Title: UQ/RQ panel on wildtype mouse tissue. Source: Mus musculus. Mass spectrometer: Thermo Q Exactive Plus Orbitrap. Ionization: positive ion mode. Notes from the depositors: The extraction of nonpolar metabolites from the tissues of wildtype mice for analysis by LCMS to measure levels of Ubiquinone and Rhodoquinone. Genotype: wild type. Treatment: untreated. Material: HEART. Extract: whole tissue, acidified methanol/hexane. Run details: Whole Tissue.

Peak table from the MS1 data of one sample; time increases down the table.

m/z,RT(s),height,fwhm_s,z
801.604,249,1.6e4,4,-
798.553,249,1.5e4,10,-
920.695,249,1.4e4,7,-
805.612,249,1.4e4,2,-
754.541,249,1.3e4,4,-
670.518,250,2.7e4,11,-
832.641,250,2.6e4,15,-
660.492,250,2.5e4,13,-
701.554,250,2.5e4,4,-
846.641,250,1.7e4,3,-
666.550,250,1.4e4,4,-
714.548,250,2.5e4,9,-
671.502,250,1.8e4,11,-
876.671,250,1.7e4,7,-
925.674,250,1.7e4,6,-
795.460,250,1.4e4,9,-
641.470,250,1.2e4,13,-
774.430,251,2.9e4,6,-
740.547,251,2.3e4,6,-
713.445,251,1.8e4,6,-
820.621,251,1.6e4,4,-
847.619,251,1.5e4,18,-
874.638,251,1.4e4,17,-
904.703,251,1.3e4,4,-
897.160,251,1.2e4,7,-
754.523,251,1.1e4,7,-
615.482,251,2.5e4,22,-
789.615,251,2.4e4,3,-
704.525,251,2.1e4,17,-
868.691,251,2.0e4,5,-
708.027,251,1.3e4,11,-
853.595,251,1.1e4,9,-
810.103,252,2.3e4,6,-
745.585,252,2.2e4,14,-
775.587,252,2.1e4,7,-
696.515,252,2.0e4,10,-
837.614,252,1.8e4,6,-
647.454,252,1.8e4,8,-
819.612,252,1.5e4,6,-
646.489,252,1.4e4,4,-
653.548,252,1.3e4,14,-
781.087,253,2.9e4,12,-
742.566,253,2.3e4,12,-
830.620,253,2.2e4,12,-
818.451,253,2.0e4,5,-
910.682,253,1.8e4,5,-
829.602,253,1.7e4,8,-
679.008,253,1.7e4,10,-
868.141,253,1.4e4,11,-
649.987,253,1.4e4,4,-
913.711,253,1.2e4,5,-
723.048,253,2.9e4,4,-
867.669,253,2.6e4,5,-
633.991,253,2.2e4,12,-
718.547,253,1.7e4,3,-
817.607,253,1.6e4,4,-
631.474,253,1.5e4,7,-
954.702,253,1.5e4,5,-
637.392,253,1.4e4,16,-
827.603,253,1.4e4,4,-
848.631,253,1.3e4,16,-
693.022,253,1.1e4,8,-
698.532,254,2.8e4,12,-
701.551,254,2.7e4,9,-
881.635,254,2.7e4,6,-
689.535,254,2.4e4,8,-
617.467,254,2.4e4,5,-
816.654,254,2.3e4,6,-
796.629,254,2.3e4,5,-
956.740,254,2.3e4,9,-
741.561,254,2.2e4,13,-
743.558,254,2.1e4,21,-
781.609,254,2.1e4,2,-
613.508,254,2.0e4,15,-
715.559,254,2.0e4,14,-
789.628,254,1.8e4,6,-
926.678,254,1.8e4,6,-
904.685,254,1.6e4,6,-
650.535,254,1.4e4,6,-
655.493,254,1.3e4,17,-
883.278,254,1.3e4,10,-
739.610,254,1.2e4,3,-
722.043,254,1.2e4,12,-
816.642,255,2.9e4,9,-
772.619,255,2.9e4,13,-
669.420,255,2.5e4,5,-
835.564,255,2.4e4,4,-
687.382,255,2.2e4,4,-
879.613,255,1.8e4,3,-
951.661,255,1.8e4,13,-
666.564,255,1.8e4,6,-
757.467,255,1.6e4,12,-
676.528,255,1.5e4,4,-
952.706,255,1.5e4,7,-
753.507,255,1.4e4,3,-
968.689,255,1.4e4,8,-
812.638,255,1.3e4,6,-
759.568,255,2.3e4,6,-
703.556,255,2.2e4,14,-
956.721,255,2.0e4,9,1
